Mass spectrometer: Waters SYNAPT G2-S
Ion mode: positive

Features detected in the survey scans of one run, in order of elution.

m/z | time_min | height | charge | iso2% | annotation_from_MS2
381.118 | 2.52 | 1.4e4 | - | - |
239.089 | 2.52 | 9.7e3 | - | - |
269.136 | 2.52 | 8.3e3 | - | - |
205.086 | 2.52 | 3.7e3 | - | - |
232.028 | 2.52 | 3.4e3 | - | - |
225.110 | 2.60 | 1.9e5 | - | - |
135.045 | 2.60 | 1.9e4 | - | - |
328.212 | 2.60 | 1.8e4 | 1 | - |
230.079 | 2.60 | 1.2e4 | - | - |
377.085 | 2.60 | 1.2e4 | - | - |
427.157 | 2.60 | 8.0e3 | - | - |
149.097 | 2.60 | 7.5e3 | - | - |
247.094 | 2.60 | 7.3e3 | - | - |
355.100 | 2.60 | 7.2e3 | - | - |
493.132 | 2.60 | 6.8e3 | - | - |
195.064 | 2.60 | 6.0e3 | - | - |
167.107 | 2.60 | 3.3e3 | - | - |
216.064 | 2.60 | 3.0e3 | - | - |
231.102 | 2.60 | 2.8e3 | - | - |
249.112 | 2.60 | 2.7e3 | - | - |
373.147 | 2.60 | 2.5e3 | - | - |
107.086 | 2.60 | 2.4e3 | - | - |
288.084 | 2.66 | 7.4e4 | - | - |
211.145 | 2.66 | 6.3e4 | - | - |
241.105 | 2.66 | 1.3e4 | - | - |
266.102 | 2.66 | 9.3e3 | - | - |
251.126 | 2.66 | 3.1e3 | - | - |
155.070 | 2.66 | 2.6e3 | - | - |
374.084 | 2.74 | 1.1e5 | - | - |
199.022 | 2.74 | 4.0e4 | - | - |
130.066 | 2.74 | 3.7e4 | - | - |
237.074 | 2.74 | 2.6e4 | - | - |
176.071 | 2.74 | 2.0e4 | - | - |
267.121 | 2.74 | 1.2e4 | - | - |
330.227 | 2.74 | 6.8e3 | - | - |
265.106 | 2.74 | 4.2e3 | - | - |
309.180 | 2.74 | 3.6e3 | - | - |
232.986 | 2.80 | 6.9e4 | - | - |
226.969 | 2.80 | 1.8e4 | - | - |
285.186 | 2.80 | 8.3e3 | - | - |
179.987 | 2.80 | 7.0e3 | - | - |
206.081 | 2.80 | 5.3e3 | - | - |
395.133 | 2.80 | 4.6e3 | - | - |
193.086 | 2.80 | 4.5e3 | - | - |
109.065 | 2.80 | 4.3e3 | - | - |
344.207 | 2.88 | 2.8e4 | 1 | - |
397.110 | 2.88 | 1.6e4 | - | - |
296.149 | 2.88 | 1.4e4 | - | - |
221.079 | 2.88 | 7.5e3 | - | - |
137.060 | 2.88 | 6.9e3 | - | - |
337.089 | 2.88 | 3.8e3 | - | - |
163.076 | 2.88 | 3.5e3 | - | - |
279.132 | 2.94 | 8.5e5 | - | - |
257.150 | 2.94 | 5.0e5 | - | - | C12H21N2O4+
240.123 | 2.94 | 5.4e4 | - | - |
130.050 | 2.94 | 4.8e4 | - | - |
147.077 | 2.94 | 2.1e4 | - | - |
129.067 | 2.94 | 1.7e4 | - | - |
407.094 | 2.94 | 1.7e4 | - | - |
399.126 | 2.94 | 1.7e4 | - | - |
262.106 | 2.94 | 1.5e4 | - | - |
281.137 | 2.94 | 9.6e3 | - | - |
208.095 | 2.94 | 7.1e3 | - | - |
276.123 | 2.94 | 4.7e3 | - | - |
148.077 | 2.94 | 4.4e3 | - | - |
307.115 | 2.94 | 3.6e3 | - | - |
291.129 | 2.94 | 3.1e3 | - | - |
343.136 | 2.94 | 3.1e3 | - | - |
227.126 | 2.94 | 2.6e3 | - | - |
194.118 | 2.94 | 2.5e3 | - | - |
383.131 | 3.00 | 9.7e3 | - | - |
207.101 | 3.00 | 9.6e3 | - | - |
189.092 | 3.00 | 2.5e3 | - | - |
345.152 | 3.08 | 1.1e5 | - | - |
367.134 | 3.08 | 8.7e3 | - | - |
209.080 | 3.08 | 8.3e3 | - | - |
123.081 | 3.08 | 5.7e3 | - | - |
323.158 | 3.08 | 4.8e3 | - | - |
287.200 | 3.08 | 3.9e3 | - | - |
304.154 | 3.08 | 3.8e3 | - | - |
461.106 | 3.08 | 3.4e3 | - | - |
395.132 | 3.08 | 3.3e3 | - | - |
229.119 | 3.08 | 2.5e3 | - | - |
469.167 | 3.08 | 2.4e3 | - | - |
231.063 | 3.08 | 2.4e3 | - | - |
191.070 | 3.14 | 1.8e4 | - | - | C11H11O3+
291.131 | 3.14 | 6.3e3 | - | - |
407.129 | 3.14 | 3.4e3 | - | - |
393.115 | 3.14 | 3.3e3 | - | - |
284.186 | 3.22 | 7.3e4 | - | - |
235.058 | 3.22 | 1.3e4 | - | - |
387.162 | 3.22 | 1.2e4 | - | - |
225.111 | 3.22 | 7.7e3 | - | - |
427.156 | 3.22 | 6.3e3 | - | - |
107.050 | 3.22 | 3.1e3 | - | - |
483.147 | 3.27 | 1.8e4 | - | - |
267.121 | 3.27 | 9.0e3 | - | - |
130.066 | 3.27 | 7.2e3 | - | - |
188.071 | 3.27 | 6.1e3 | - | - |
146.061 | 3.27 | 3.3e3 | - | - |
118.066 | 3.27 | 3.2e3 | - | - |
346.222 | 3.35 | 4.7e4 | - | - |
385.147 | 3.35 | 1.6e4 | 1 | - |
165.092 | 3.35 | 1.5e4 | - | - |
473.199 | 3.35 | 5.4e3 | - | - |
209.116 | 3.35 | 3.7e3 | - | - |
409.146 | 3.35 | 3.3e3 | 1 | - |
135.044 | 3.41 | 1.1e4 | - | - |
332.243 | 3.41 | 8.3e3 | - | - |
415.099 | 3.47 | 1.7e4 | - | - |
462.232 | 3.47 | 1.6e4 | 1 | - |
221.079 | 3.47 | 1.4e4 | 1 | - |
337.089 | 3.47 | 1.3e4 | - | - |
407.094 | 3.47 | 1.1e4 | - | - |
171.081 | 3.47 | 8.5e3 | - | - |
181.086 | 3.47 | 6.9e3 | - | - |
375.107 | 3.47 | 5.7e3 | - | - |
469.178 | 3.47 | 4.7e3 | - | - |
209.080 | 3.47 | 4.2e3 | - | - |
135.081 | 3.47 | 3.6e3 | - | - |
231.062 | 3.47 | 2.4e3 | - | - |
349.089 | 3.55 | 3.3e4 | - | - |
391.099 | 3.55 | 2.0e4 | - | - |
302.196 | 3.55 | 1.7e4 | 1 | - |
199.022 | 3.55 | 6.7e3 | - | - |
130.050 | 3.55 | 5.8e3 | - | - |
225.110 | 3.55 | 5.1e3 | - | - |
328.212 | 3.55 | 4.9e3 | - | - |
215.068 | 3.55 | 4.5e3 | - | - |
151.076 | 3.55 | 4.3e3 | - | - |
129.067 | 3.55 | 3.2e3 | - | - |
115.055 | 3.61 | 9.5e3 | - | - |
358.222 | 3.61 | 6.6e3 | - | - |
471.219 | 3.61 | 3.0e3 | - | - |
483.146 | 3.69 | 4.5e4 | - | - |
267.122 | 3.69 | 1.4e4 | - | - |
130.066 | 3.69 | 6.0e3 | - | - |
249.111 | 3.69 | 4.7e3 | - | - |
207.101 | 3.69 | 4.4e3 | - | - |
231.101 | 3.69 | 3.2e3 | - | - |
497.126 | 3.69 | 3.2e3 | - | - |
165.055 | 3.69 | 3.0e3 | - | - |
481.131 | 3.74 | 9.2e3 | - | - |
383.131 | 3.74 | 4.6e3 | - | - |
131.050 | 3.82 | 9.7e4 | - | - |
415.099 | 3.82 | 2.5e4 | - | - |
118.066 | 3.82 | 6.0e3 | - | - |
171.081 | 3.82 | 4.0e3 | - | - |
263.089 | 3.82 | 3.4e3 | - | - |
421.111 | 3.82 | 2.6e3 | - | - |
450.143 | 3.82 | 2.4e3 | - | - |
425.143 | 3.88 | 4.4e3 | - | - |
445.110 | 3.88 | 3.3e3 | - | - |
399.161 | 4.02 | 4.7e3 | - | - |
274.201 | 4.08 | 1.3e4 | - | - |
265.105 | 4.08 | 4.5e3 | 1 | - |
239.139 | 4.16 | 2.4e4 | - | - | C12H19N2O3+
328.212 | 4.16 | 1.3e4 | - | - |
233.076 | 4.16 | 7.5e3 | - | - |
397.146 | 4.16 | 7.3e3 | - | - |
139.007 | 4.16 | 3.5e3 | - | - |
431.132 | 4.16 | 3.3e3 | - | - |
473.199 | 4.16 | 2.4e3 | - | - |
519.219 | 4.21 | 1.1e4 | - | - |
409.146 | 4.21 | 4.1e3 | - | - |
369.152 | 4.29 | 1.6e5 | 1 | - |
130.051 | 4.29 | 3.6e4 | - | - |
125.097 | 4.29 | 1.5e4 | - | - |
505.240 | 4.29 | 1.5e4 | - | - |
311.148 | 4.29 | 9.0e3 | - | - |
391.134 | 4.29 | 6.4e3 | - | - |
253.155 | 4.29 | 5.7e3 | - | - |
276.121 | 4.29 | 5.2e3 | - | - |
285.185 | 4.29 | 4.4e3 | - | - |
370.082 | 4.29 | 4.2e3 | - | - |
107.086 | 4.29 | 3.7e3 | - | - |
221.079 | 4.29 | 3.5e3 | - | - |
193.121 | 4.29 | 2.9e3 | - | - |
135.117 | 4.29 | 2.9e3 | - | - |
265.143 | 4.29 | 2.6e3 | - | - |
293.147 | 4.35 | 4.8e5 | 1 | 1 |
271.165 | 4.35 | 1.9e5 | 1 | 2 |
429.173 | 4.35 | 8.7e4 | - | - | C18H30NaO10+
130.066 | 4.35 | 7.8e4 | - | - |
254.139 | 4.35 | 2.3e4 | - | - |
147.077 | 4.35 | 2.0e4 | - | - |
129.067 | 4.35 | 1.8e4 | - | - |
315.129 | 4.35 | 1.8e4 | - | - |
354.227 | 4.35 | 4.9e3 | - | - |
223.075 | 4.35 | 3.2e3 | - | - |
286.201 | 4.41 | 5.8e3 | - | - |
253.142 | 4.41 | 4.4e3 | - | - |
449.141 | 4.41 | 2.6e3 | - | - |
328.212 | 4.49 | 8.5e3 | - | - |
271.205 | 4.49 | 3.5e3 | - | - |
369.152 | 4.55 | 2.8e4 | - | - |
533.235 | 4.55 | 1.5e4 | - | - |
330.227 | 4.68 | 1.3e5 | 1 | - |
303.195 | 4.68 | 4.5e3 | - | - |
293.137 | 4.68 | 2.4e3 | - | - |
249.074 | 4.82 | 1.3e4 | - | - |
413.141 | 4.82 | 5.3e3 | - | - |
121.066 | 4.82 | 3.3e3 | - | - |
457.204 | 4.82 | 2.4e3 | - | - |
165.092 | 4.88 | 3.2e3 | - | - |
385.147 | 4.88 | 2.6e3 | - | - |
286.201 | 4.95 | 1.6e6 | 1 | - |
249.110 | 4.95 | 1.1e4 | - | - |
267.120 | 5.01 | 3.4e4 | - | - |
449.177 | 5.01 | 1.7e4 | - | - |
151.076 | 5.01 | 3.8e3 | - | - |
209.117 | 5.01 | 2.8e3 | - | - |
330.227 | 5.15 | 4.5e4 | - | - |
195.912 | 5.15 | 4.5e3 | - | - |
190.934 | 5.23 | 4.5e3 | - | - |
268.910 | 5.23 | 4.2e3 | - | - |
407.130 | 5.23 | 2.5e3 | - | - |
497.140 | 5.28 | 5.4e3 | - | - |
463.157 | 5.34 | 1.5e5 | 1 | - |
151.076 | 5.34 | 3.2e4 | - | - |
485.140 | 5.34 | 5.5e3 | - | - |
229.123 | 5.34 | 3.4e3 | - | - |
113.964 | 5.42 | 3.3e3 | - | - |
170.060 | 5.48 | 1.9e4 | - | - |
245.080 | 5.48 | 4.0e3 | - | - |
137.988 | 5.48 | 3.7e3 | - | - |
286.201 | 5.56 | 7.5e4 | - | - |
328.212 | 5.61 | 1.2e4 | - | - |
371.168 | 5.61 | 5.1e3 | - | - |
130.050 | 5.69 | 8.6e3 | - | - |
271.206 | 5.75 | 6.2e3 | - | - |
125.097 | 5.75 | 3.8e3 | - | - |
130.066 | 5.81 | 2.0e4 | - | - |
527.188 | 5.81 | 1.1e4 | - | - |
298.201 | 5.81 | 6.4e3 | - | - |
207.102 | 5.81 | 5.7e3 | - | - |
249.112 | 5.81 | 4.4e3 | - | - |
285.185 | 5.89 | 8.2e4 | - | - |
330.227 | 5.89 | 5.3e4 | - | - |
331.227 | 5.89 | 4.2e4 | 1 | - |
239.180 | 5.89 | 3.7e4 | - | - |
565.260 | 5.89 | 3.1e4 | - | - | C27H42NaO11+
159.117 | 5.89 | 8.1e3 | - | - |
374.253 | 5.89 | 7.0e3 | - | - |
341.120 | 5.89 | 6.7e3 | - | - |
245.153 | 5.89 | 5.6e3 | - | - |
143.086 | 5.89 | 5.1e3 | - | - |
289.220 | 5.89 | 4.8e3 | - | - |
117.071 | 5.89 | 4.3e3 | - | - |
295.205 | 5.89 | 4.2e3 | - | - |
489.247 | 5.89 | 4.1e3 | - | - |
141.070 | 5.89 | 4.0e3 | - | - |
128.063 | 5.89 | 3.9e3 | - | - |
183.118 | 5.89 | 3.4e3 | - | - |
229.123 | 5.89 | 2.9e3 | - | - |
129.068 | 5.89 | 2.9e3 | - | - |
372.238 | 5.89 | 2.8e3 | - | - |
115.055 | 5.89 | 2.6e3 | - | - |
253.195 | 5.89 | 2.5e3 | - | - |
229.143 | 5.89 | 2.5e3 | - | - |
431.188 | 5.95 | 1.2e4 | - | - |
305.099 | 5.95 | 1.1e4 | - | - |
469.203 | 5.95 | 8.2e3 | - | - |
463.156 | 5.95 | 8.0e3 | 1 | - |
450.175 | 5.95 | 7.5e3 | - | - |
451.157 | 5.95 | 5.8e3 | - | - |
223.097 | 5.95 | 3.4e3 | - | - |
151.076 | 5.95 | 2.7e3 | - | - |
308.185 | 6.03 | 2.0e4 | - | - |
455.224 | 6.03 | 1.6e4 | - | - |
435.198 | 6.03 | 1.3e4 | - | - |
324.180 | 6.03 | 5.1e3 | - | - |
385.147 | 6.03 | 4.7e3 | - | - |
329.174 | 6.03 | 3.9e3 | - | - |
201.163 | 6.03 | 3.8e3 | - | - |
310.201 | 6.09 | 1.6e6 | 1 | - |
229.086 | 6.09 | 1.4e5 | - | - |
251.128 | 6.09 | 3.8e4 | 1 | - |
273.110 | 6.09 | 1.9e4 | 1 | - |
332.183 | 6.09 | 1.7e4 | 1 | - |
521.234 | 6.09 | 9.3e3 | - | - |
531.204 | 6.09 | 7.1e3 | - | - |
157.050 | 6.09 | 6.7e3 | - | - |
455.187 | 6.09 | 6.5e3 | - | - |
131.086 | 6.09 | 4.3e3 | - | - |
204.087 | 6.09 | 4.1e3 | - | - |
501.230 | 6.09 | 3.7e3 | - | - |
565.260 | 6.17 | 3.2e4 | 1 | 19 |
464.191 | 6.17 | 1.7e4 | - | - |
331.227 | 6.17 | 1.5e4 | - | - |
533.234 | 6.17 | 1.4e4 | - | - |
285.184 | 6.17 | 8.2e3 | - | - |
449.177 | 6.17 | 5.2e3 | - | - |
291.119 | 6.17 | 5.0e3 | - | - |
282.112 | 6.17 | 3.9e3 | - | - |
435.162 | 6.17 | 3.7e3 | - | - |
255.102 | 6.17 | 3.5e3 | - | - |
299.201 | 6.17 | 3.4e3 | - | - |
219.138 | 6.17 | 3.2e3 | - | - |
525.268 | 6.17 | 2.7e3 | - | - |
263.126 | 6.17 | 2.5e3 | - | - |
429.173 | 6.17 | 2.4e3 | - | - |
457.204 | 6.23 | 7.4e4 | - | - |
237.110 | 6.23 | 1.0e4 | - | - |
223.169 | 6.23 | 6.4e3 | - | - |
297.221 | 6.23 | 6.4e3 | - | - |
473.170 | 6.23 | 5.5e3 | - | - |
133.102 | 6.23 | 5.0e3 | - | - |
507.255 | 6.23 | 4.9e3 | - | - |
179.107 | 6.23 | 4.7e3 | - | - |
255.211 | 6.23 | 4.4e3 | - | - |
409.146 | 6.23 | 4.4e3 | - | - |
151.112 | 6.23 | 4.3e3 | - | - |
479.186 | 6.23 | 3.5e3 | - | - |
161.097 | 6.23 | 3.5e3 | - | - |
318.211 | 6.23 | 3.2e3 | - | - |
189.090 | 6.23 | 2.5e3 | - | - |
563.245 | 6.29 | 6.8e4 | - | - | C27H40NaO11+
347.222 | 6.29 | 3.6e4 | - | - | C21H31O4+
329.211 | 6.29 | 2.1e4 | - | - |
411.162 | 6.29 | 2.1e4 | 1 | - |
477.172 | 6.29 | 1.1e4 | 1 | - |
437.179 | 6.29 | 6.4e3 | - | - |
121.102 | 6.29 | 6.1e3 | - | - |
259.094 | 6.29 | 5.9e3 | 1 | - |
235.131 | 6.29 | 5.4e3 | - | - |
333.244 | 6.29 | 5.1e3 | - | - |
281.172 | 6.29 | 4.3e3 | - | - |
297.167 | 6.29 | 4.2e3 | - | - |
269.190 | 6.29 | 4.2e3 | - | - |
217.033 | 6.29 | 3.2e3 | - | - |
281.136 | 6.29 | 3.1e3 | - | - |
317.211 | 6.29 | 2.8e3 | - | - |
300.217 | 6.37 | 1.0e5 | 1 | - |
412.284 | 6.37 | 8.2e4 | - | - |
430.294 | 6.37 | 5.7e4 | - | - |
274.144 | 6.37 | 1.5e4 | - | - |
505.239 | 6.37 | 1.4e4 | - | - |
271.206 | 6.37 | 1.1e4 | 1 | - |
337.252 | 6.37 | 1.1e4 | - | - |
253.195 | 6.37 | 9.5e3 | - | - |
354.227 | 6.37 | 7.8e3 | - | - |
296.125 | 6.37 | 7.5e3 | - | - |
447.236 | 6.37 | 5.7e3 | - | - |
123.118 | 6.37 | 4.7e3 | - | - |
289.217 | 6.37 | 3.9e3 | - | - |
233.116 | 6.37 | 3.1e3 | - | - |
312.217 | 6.43 | 2.1e5 | 1 | - |
336.217 | 6.43 | 1.9e5 | - | - |
204.087 | 6.43 | 1.2e4 | - | - |
201.055 | 6.43 | 7.8e3 | - | - |
253.143 | 6.43 | 7.1e3 | - | - |
165.091 | 6.43 | 5.1e3 | - | - |
439.157 | 6.43 | 4.2e3 | - | - |
299.126 | 6.43 | 3.0e3 | - | - |
356.243 | 6.51 | 1.2e5 | 1 | - |
429.115 | 6.51 | 8.7e4 | - | - |
185.096 | 6.51 | 3.1e4 | - | - |
413.177 | 6.51 | 2.4e4 | 1 | - |
287.200 | 6.51 | 2.2e4 | - | - |
549.265 | 6.51 | 1.9e4 | 1 | - |
389.122 | 6.51 | 1.8e4 | - | - |
435.198 | 6.51 | 1.2e4 | - | - |
265.141 | 6.51 | 1.1e4 | - | - |
453.208 | 6.51 | 1.0e4 | 1 | - |
201.164 | 6.51 | 6.1e3 | - | - |
237.185 | 6.51 | 6.0e3 | - | - |
199.022 | 6.51 | 5.8e3 | - | - |
237.148 | 6.51 | 5.1e3 | - | - |
504.228 | 6.51 | 4.0e3 | - | - |
293.136 | 6.51 | 3.1e3 | - | - |
319.152 | 6.51 | 3.1e3 | - | - |
283.151 | 6.51 | 2.6e3 | - | - |
365.120 | 6.57 | 1.3e4 | - | - |
529.261 | 6.57 | 1.0e4 | 1 | - |
177.091 | 6.57 | 8.5e3 | - | - |
465.247 | 6.57 | 5.3e3 | - | - |
135.118 | 6.57 | 5.1e3 | - | - |
427.194 | 6.57 | 3.5e3 | - | - |
382.258 | 6.57 | 2.9e3 | - | - |
293.174 | 6.57 | 2.8e3 | - | - |
451.194 | 6.65 | 3.3e4 | - | - |
367.136 | 6.65 | 1.1e4 | - | - |
344.243 | 6.65 | 1.0e4 | - | - |
439.193 | 6.65 | 6.8e3 | 1 | - |
235.169 | 6.65 | 3.1e3 | - | - |
163.076 | 6.65 | 3.0e3 | - | - |
279.157 | 6.65 | 3.0e3 | - | - |
189.164 | 6.65 | 2.9e3 | - | - |
314.233 | 6.71 | 7.4e5 | 1 | - |
255.159 | 6.71 | 2.6e4 | - | - |
204.087 | 6.71 | 1.3e4 | - | - |
138.056 | 6.71 | 1.2e4 | - | - |
295.152 | 6.71 | 1.2e4 | - | - |
277.142 | 6.71 | 9.3e3 | - | - |
151.076 | 6.71 | 4.0e3 | - | - |
191.106 | 6.71 | 3.6e3 | - | - |
437.214 | 6.71 | 3.5e3 | - | - |
355.263 | 6.76 | 5.4e5 | 1 | - |
358.259 | 6.76 | 1.3e5 | - | - |
